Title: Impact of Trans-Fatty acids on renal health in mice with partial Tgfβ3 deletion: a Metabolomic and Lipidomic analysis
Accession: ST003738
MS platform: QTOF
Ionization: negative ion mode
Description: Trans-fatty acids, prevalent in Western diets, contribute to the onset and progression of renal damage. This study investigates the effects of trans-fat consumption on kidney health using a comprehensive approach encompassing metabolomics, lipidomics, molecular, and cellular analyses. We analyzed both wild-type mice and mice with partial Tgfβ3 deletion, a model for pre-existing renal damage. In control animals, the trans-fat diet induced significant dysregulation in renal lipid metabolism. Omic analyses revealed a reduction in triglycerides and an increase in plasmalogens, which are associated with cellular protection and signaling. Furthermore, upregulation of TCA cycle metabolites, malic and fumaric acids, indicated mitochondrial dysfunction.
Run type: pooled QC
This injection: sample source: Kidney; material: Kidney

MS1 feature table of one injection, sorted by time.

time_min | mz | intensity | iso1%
4.17 | 506.325 | 1.2e3 | 40
4.19 | 96.939 | 1.0e3 | -
4.21 | 131.897 | 1.0e3 | -
4.22 | 235.925 | 1.9e3 | -
4.24 | 281.966 | 1.2e3 | -
4.24 | 299.026 | 1.2e3 | -
4.24 | 221.975 | 1.0e3 | -
4.24 | 99.945 | 9.6e2 | -
4.27 | 620.356 | 2.7e3 | 35
4.29 | 606.377 | 1.5e3 | 37
4.29 | 434.294 | 9.9e2 | -
4.36 | 299.259 | 1.3e3 | -
4.39 | 594.217 | 3.7e3 | 43
4.39 | 385.192 | 2.0e3 | -
4.39 | 463.231 | 1.8e3 | -
4.39 | 668.235 | 1.0e3 | 59
4.41 | 481.206 | 2.8e3 | -
4.41 | 391.134 | 2.6e3 | 23
4.41 | 365.210 | 2.5e3 | -
4.41 | 442.167 | 2.2e3 | -
4.41 | 436.132 | 1.9e3 | -
4.41 | 323.221 | 1.8e3 | -
4.41 | 455.207 | 1.4e3 | -
4.41 | 313.182 | 1.4e3 | -
4.41 | 363.215 | 1.4e3 | -
4.41 | 518.091 | 1.3e3 | -
4.41 | 580.362 | 1.3e3 | -
4.41 | 656.397 | 1.2e3 | -
4.41 | 437.231 | 1.2e3 | -
4.41 | 563.091 | 1.2e3 | 53
4.41 | 627.442 | 1.1e3 | -
4.41 | 520.198 | 1.1e3 | -
4.41 | 500.169 | 1.1e3 | -
4.41 | 377.229 | 1.1e3 | -
4.41 | 611.397 | 9.7e2 | -
4.42 | 239.905 | 2.0e3 | -
4.42 | 357.172 | 1.9e3 | -
4.42 | 492.185 | 1.4e3 | -
4.42 | 422.153 | 1.3e3 | -
4.42 | 510.161 | 1.2e3 | -
4.42 | 547.095 | 1.2e3 | -
4.42 | 469.150 | 9.9e2 | -
4.42 | 895.946 | 9.8e2 | -
4.44 | 460.213 | 1.8e3 | 34
4.44 | 467.191 | 1.3e3 | -
4.44 | 491.245 | 1.3e3 | -
4.44 | 565.264 | 1.2e3 | -
4.44 | 531.122 | 1.0e3 | -
4.44 | 549.103 | 9.6e2 | -
4.46 | 418.164 | 1.6e3 | -
4.46 | 236.951 | 1.0e3 | -
4.47 | 256.237 | 1.0e3 | -
4.52 | 594.378 | 1.8e3 | -
4.52 | 625.105 | 1.1e3 | -
4.52 | 305.249 | 1.0e3 | -
4.56 | 239.018 | 1.0e3 | -
4.57 | 503.067 | 2.3e3 | -
4.59 | 150.981 | 1.0e3 | -
4.61 | 255.943 | 9.9e2 | -
4.62 | 630.378 | 1.1e3 | -
4.66 | 248.080 | 9.7e2 | -
4.67 | 248.964 | 1.0e3 | -
4.69 | 502.224 | 2.8e3 | 29
4.69 | 235.925 | 2.0e3 | -
4.69 | 492.193 | 1.0e3 | -
4.71 | 376.950 | 1.2e3 | -
4.74 | 152.902 | 1.2e3 | -
4.74 | 466.328 | 1.1e3 | -
4.87 | 577.086 | 1.9e3 | -
4.87 | 176.952 | 9.9e2 | -
4.87 | 582.377 | 9.7e2 | 47
4.89 | 652.103 | 1.3e3 | -
4.89 | 284.986 | 1.0e3 | -
4.91 | 472.178 | 3.8e3 | 29
4.91 | 489.248 | 1.5e3 | -
4.91 | 444.180 | 1.3e3 | -
4.91 | 462.149 | 1.2e3 | -
4.91 | 383.189 | 1.2e3 | -
4.91 | 573.110 | 1.1e3 | -
4.91 | 486.228 | 1.0e3 | -
4.92 | 415.228 | 3.6e3 | 24
4.92 | 620.232 | 2.6e3 | 50
4.92 | 429.244 | 2.0e3 | 34
4.92 | 411.207 | 1.7e3 | -
4.92 | 417.151 | 1.4e3 | -
4.92 | 507.221 | 1.3e3 | -
4.92 | 694.251 | 9.6e2 | -
4.94 | 468.183 | 1.4e3 | -
4.94 | 391.223 | 1.3e3 | -
4.94 | 518.201 | 1.2e3 | -
4.94 | 546.213 | 1.0e3 | -
4.94 | 544.107 | 9.8e2 | -
4.96 | 349.237 | 1.9e3 | -
4.97 | 561.302 | 1.8e3 | 40
4.97 | 535.303 | 1.2e3 | -
4.99 | 570.209 | 2.4e3 | 31
4.99 | 484.163 | 1.4e3 | -
5.01 | 447.271 | 2.4e3 | 27
5.01 | 482.165 | 1.4e3 | -
5.01 | 648.155 | 1.0e3 | -
